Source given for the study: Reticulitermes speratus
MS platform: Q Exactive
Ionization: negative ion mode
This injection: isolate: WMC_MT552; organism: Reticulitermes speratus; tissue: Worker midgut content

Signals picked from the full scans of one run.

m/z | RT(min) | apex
336.8584 | 55.06 | 2.5e5
349.8668 | 55.06 | 8.4e4
482.7883 | 55.06 | 6.5e4
350.9104 | 55.06 | 4.6e4
336.8584 | 55.36 | 1.9e5
349.8672 | 55.36 | 6.5e4
482.7880 | 55.36 | 4.4e4
234.1576 | 55.42 | 5.8e4
339.1995 | 55.84 | 5.7e4
261.8923 | 55.88 | 5.1e4
324.8457 | 56.06 | 4.4e4
432.8197 | 56.24 | 5.3e4
299.0018 | 56.28 | 1.9e5
436.8142 | 56.49 | 7.0e4
420.8403 | 56.49 | 6.7e4
504.0780 | 56.53 | 2.4e5
338.0488 | 56.85 | 4.4e4
368.0065 | 57.22 | 6.5e4
440.9236 | 57.25 | 1.4e5
303.9391 | 57.25 | 6.4e4
489.2823 | 57.25 | 4.4e4
359.9734 | 57.47 | 2.7e5
462.0313 | 57.47 | 2.2e5
518.2356 | 57.47 | 1.9e5
510.2039 | 57.47 | 5.0e4
532.2876 | 57.47 | 4.2e4
342.0070 | 57.51 | 1.7e5
371.0042 | 57.51 | 1.2e5
658.7129 | 57.51 | 8.3e4
661.7102 | 57.51 | 6.4e4
586.8541 | 57.51 | 5.1e4
366.9050 | 57.59 | 1.7e5
325.1840 | 57.59 | 8.7e4
233.9302 | 57.78 | 6.7e4
582.7445 | 57.78 | 4.9e4
453.7862 | 57.78 | 4.6e4
264.0301 | 57.81 | 9.1e4
524.9790 | 57.85 | 4.7e4
232.9312 | 57.93 | 4.3e4
374.0251 | 58.05 | 8.8e4
236.9292 | 58.12 | 4.3e4
430.9927 | 58.18 | 1.0e5
268.0071 | 58.18 | 4.7e4
315.8926 | 58.22 | 6.3e4
313.9681 | 58.25 | 2.0e5
266.9683 | 58.30 | 9.4e4
297.1527 | 58.30 | 4.6e4
515.7858 | 58.34 | 5.4e4
250.9816 | 58.38 | 9.4e4
498.7832 | 58.42 | 4.4e5
363.9556 | 58.46 | 8.2e4
380.9963 | 58.50 | 1.1e5
271.9212 | 58.50 | 1.0e5
225.8967 | 58.50 | 7.0e4
327.9552 | 58.53 | 1.9e5
239.9489 | 58.53 | 1.3e5
322.0011 | 58.53 | 4.8e4
311.1686 | 58.57 | 1.0e5
641.7940 | 58.57 | 5.5e4
323.9966 | 58.61 | 5.9e5
494.7891 | 58.61 | 6.6e4
330.9996 | 58.61 | 6.5e4
611.7167 | 58.61 | 4.8e4
508.9104 | 58.61 | 4.6e4
384.0541 | 58.65 | 3.2e5
660.7082 | 58.65 | 2.7e5
555.8372 | 58.65 | 2.5e5
349.9447 | 58.65 | 9.4e4
463.0329 | 58.65 | 5.3e4
502.7786 | 58.69 | 1.3e5
362.9111 | 58.69 | 4.2e4
558.8349 | 58.73 | 2.1e5
553.7415 | 58.73 | 1.6e5
553.8387 | 58.77 | 1.1e5
496.7879 | 58.77 | 1.0e5
386.9923 | 58.77 | 6.9e4
656.7142 | 58.77 | 6.5e4
259.9269 | 58.77 | 4.2e4
252.9160 | 58.84 | 5.8e4
455.7861 | 58.84 | 4.8e4
299.9603 | 58.88 | 5.0e4
340.9866 | 58.92 | 6.4e4
351.9415 | 58.92 | 6.2e4
524.8848 | 58.92 | 5.0e4
559.8365 | 58.96 | 6.3e4
574.8230 | 58.96 | 5.5e4
505.0799 | 58.99 | 7.1e4
452.0025 | 59.03 | 9.1e4
508.2068 | 59.07 | 1.3e5
494.0492 | 59.07 | 8.4e4
315.9646 | 59.07 | 8.0e4
483.9787 | 59.07 | 6.0e4
241.9460 | 59.07 | 5.3e4
520.2147 | 59.07 | 4.7e4
398.8768 | 59.11 | 7.3e4
479.7413 | 59.11 | 5.6e4
512.8347 | 59.11 | 5.4e4
631.8513 | 59.11 | 5.1e4
500.7836 | 59.15 | 3.4e5
350.8577 | 59.15 | 6.5e4
